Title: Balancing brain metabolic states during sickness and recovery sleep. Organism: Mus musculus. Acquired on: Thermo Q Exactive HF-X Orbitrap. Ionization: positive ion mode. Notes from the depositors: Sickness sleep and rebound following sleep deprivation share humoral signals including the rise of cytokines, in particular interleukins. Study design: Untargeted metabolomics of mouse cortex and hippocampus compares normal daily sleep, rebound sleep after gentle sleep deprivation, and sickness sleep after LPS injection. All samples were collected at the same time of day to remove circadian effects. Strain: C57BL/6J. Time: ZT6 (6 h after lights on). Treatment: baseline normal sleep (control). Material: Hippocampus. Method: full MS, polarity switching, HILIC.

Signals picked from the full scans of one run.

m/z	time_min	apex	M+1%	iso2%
100.050	5.47	5.4e5	-	-
153.077	5.47	4.8e5	-	-
209.103	5.47	3.7e5	-	-
147.076	5.47	3.3e5	-	-
220.119	5.47	3.3e5	-	-
148.087	5.47	3.1e5	-	-
141.066	5.47	2.8e5	-	-
219.086	5.49	2.3e6	-	-
176.093	5.51	3.0e5	-	-
237.096	5.53	1.2e6	-	-
212.089	5.53	5.6e5	-	-
84.044	5.55	1.2e6	-	-
172.060	5.55	8.5e5	-	-
171.076	5.55	4.8e5	-	-
129.066	5.55	4.7e5	-	-
239.138	5.56	4.6e6	-	-
117.091	5.60	2.4e6	5	-
73.076	5.60	1.0e6	-	-
151.098	5.60	5.9e5	-	-
166.143	5.60	3.3e5	-	-
190.090	5.62	8.7e5	-	-
249.184	5.62	3.4e5	-	-
194.084	5.64	5.6e6	-	-
85.076	5.64	8.1e5	-	-
212.089	5.64	5.8e5	-	-
517.428	5.64	5.1e5	-	-
292.149	5.64	4.7e5	-	-
112.050	5.66	2.4e6	-	-
240.142	5.66	6.1e5	-	-
130.050	5.68	5.7e6	-	-
228.097	5.70	5.5e5	-	-
194.048	5.70	4.0e5	-	-
212.102	5.70	3.3e5	-	-
381.070	5.70	2.8e5	-	-
112.050	5.72	2.6e6	4	-
184.063	5.75	4.0e5	-	-
131.053	5.75	2.9e5	-	-
241.154	5.77	2.5e6	-	-
148.060	5.79	1.3e6	-	-
112.050	5.81	1.7e6	-	-
169.122	5.81	3.8e5	-	-
127.075	5.81	3.0e5	-	-
262.164	5.85	3.8e6	-	-
157.060	5.87	2.5e6	-	-
85.028	5.87	1.8e6	-	-
268.103	5.87	1.2e6	-	-
73.076	5.87	3.6e5	-	-
86.096	5.88	6.0e6	-	-
228.123	5.88	2.6e5	-	-
162.076	5.90	4.5e6	-	-
204.117	5.90	1.4e6	-	-
212.089	5.90	8.8e5	-	-
204.115	5.90	7.4e5	-	-
193.133	5.90	5.9e5	-	-
73.065	5.90	5.2e5	-	-
263.167	5.90	4.9e5	-	-
158.081	5.90	3.1e5	-	-
85.076	5.92	3.2e6	-	-
98.071	5.92	1.6e6	-	-
112.087	5.92	1.6e6	-	-
103.086	5.92	1.4e6	-	-
110.071	5.92	1.2e6	-	-
97.076	5.92	7.5e5	-	-
122.071	5.92	6.0e5	-	-
155.106	5.92	3.3e5	-	-
85.028	5.94	3.2e6	-	-
205.081	5.94	3.1e5	-	-
257.149	5.94	2.6e5	-	-
322.106	5.96	2.4e6	12	-
204.145	5.96	1.6e6	-	-
212.120	5.96	7.6e5	-	-
146.980	5.96	5.5e5	-	-
118.097	5.96	5.4e5	-	-
139.131	5.96	4.8e5	-	-
173.128	5.96	3.9e5	-	-
157.060	5.98	4.0e6	6	-
204.147	5.98	1.7e6	-	-
118.076	5.98	4.8e5	-	-
118.083	5.98	4.7e5	-	-
139.106	5.98	4.3e5	-	-
370.232	5.98	4.3e5	-	-
215.094	5.98	4.3e5	-	-
139.123	5.98	4.1e5	-	-
204.110	5.98	3.9e5	-	-
212.102	5.98	3.8e5	-	-
630.492	5.98	2.8e5	-	-
343.188	6.00	4.4e5	-	-
210.079	6.00	3.7e5	-	-
85.028	6.02	4.8e6	3	-
98.071	6.02	2.5e6	-	-
112.087	6.02	1.9e6	-	-
122.071	6.02	1.3e6	-	-
110.071	6.02	1.2e6	-	-
151.097	6.02	1.1e6	-	-
97.076	6.02	8.5e5	-	-
119.082	6.02	8.2e5	-	-
84.055	6.02	6.4e5	-	-
136.087	6.02	5.1e5	-	-
163.097	6.02	4.9e5	-	-
109.076	6.02	4.4e5	-	-
137.082	6.02	3.6e5	-	-
180.145	6.02	3.5e5	-	-
133.099	6.02	3.3e5	-	-
204.973	6.02	3.2e5	-	-
203.277	6.02	3.0e5	-	-
138.115	6.03	2.4e6	-	-
144.102	6.03	1.2e6	-	-
137.080	6.03	9.9e5	-	-
140.081	6.03	6.9e5	-	-
350.206	6.03	3.6e5	-	-
134.106	6.05	2.8e5	-	-
85.028	6.07	4.6e6	3	-
145.049	6.07	1.7e6	12	-
84.044	6.07	1.5e6	-	-
205.120	6.07	1.3e6	-	-
276.195	6.07	5.3e5	-	-
144.138	6.07	4.8e5	-	-
204.135	6.07	3.5e5	-	-
204.129	6.09	1.9e6	-	-
116.070	6.09	1.3e6	-	-
212.089	6.09	8.2e5	-	-
201.087	6.09	7.3e5	-	-
204.079	6.09	2.7e5	-	-
111.055	6.11	5.2e5	-	-
332.146	6.13	6.8e5	-	-
139.112	6.13	3.8e5	-	-
268.103	6.15	2.0e6	-	-
98.071	6.15	1.9e6	-	-
100.075	6.15	1.6e6	-	-
73.076	6.15	1.4e6	-	-
82.065	6.15	7.0e5	-	-
193.158	6.15	6.1e5	-	-
247.205	6.15	5.9e5	-	-
102.066	6.15	4.7e5	-	-
119.070	6.15	3.6e5	-	-
207.174	6.15	3.6e5	-	-
210.133	6.17	2.5e6	-	-
130.086	6.17	1.1e6	-	-
223.034	6.17	5.4e5	-	-
304.115	6.17	3.7e5	-	-
242.157	6.17	3.5e5	-	-
201.052	6.19	4.2e6	-	-
212.102	6.19	3.8e5	-	-
489.397	6.19	3.3e5	-	-
186.112	6.19	3.3e5	-	-
125.071	6.20	3.8e6	-	-
217.107	6.20	2.8e6	-	-
122.081	6.20	2.3e6	-	-
133.100	6.20	2.6e5	-	-
137.058	6.22	6.0e5	-	-
69.070	6.24	3.0e5	-	-
137.041	6.26	3.9e5	-	-
129.127	6.26	3.0e5	-	-
173.092	6.28	5.7e5	-	-
194.048	6.28	3.9e5	-	-
480.174	6.28	2.9e5	-	-
97.065	6.28	2.8e5	-	-
241.119	6.28	2.7e5	-	-
372.150	6.30	2.1e6	18	-
537.167	6.30	1.7e6	19	-
407.199	6.30	1.7e6	15	-
400.181	6.30	1.3e6	15	-
291.069	6.30	1.2e6	12	-
307.043	6.30	6.8e5	-	-
339.163	6.30	6.6e5	-	-
138.054	6.30	5.3e5	-	-
270.084	6.30	3.7e5	-	-
559.149	6.30	3.2e5	-	-
119.035	6.30	2.6e5	-	-
138.043	6.32	1.8e6	-	-
83.060	6.32	1.2e6	-	-
213.123	6.32	3.5e5	-	-
67.271	6.32	3.3e5	-	-
110.035	6.32	3.2e5	-	-
377.250	6.32	2.7e5	-	-
137.059	6.34	1.0e6	-	-
215.094	6.34	4.5e5	-	-
91.107	6.34	4.4e5	-	-
350.206	6.34	3.9e5	-	-
343.189	6.34	3.0e5	-	-
137.049	6.35	9.9e5	-	-
137.033	6.35	6.9e5	-	-
199.063	6.35	3.8e5	-	-
352.123	6.37	4.6e5	-	-
155.010	6.37	3.7e5	-	-
137.050	6.37	3.7e5	-	-
144.982	6.39	1.1e6	-	-
316.102	6.39	2.7e5	-	-
211.136	6.39	2.7e5	-	-
418.138	6.41	3.1e5	-	-
212.089	6.43	9.7e5	-	-
356.116	6.45	4.6e5	-	-
392.147	6.47	3.1e6	15	-
104.053	6.47	3.0e6	5	-
124.097	6.47	2.3e6	-	-
212.090	6.47	1.2e6	-	-
150.072	6.47	4.3e5	-	-
424.152	6.47	2.7e5	-	-
158.068	6.49	4.3e6	-	-
150.054	6.49	5.8e5	-	-
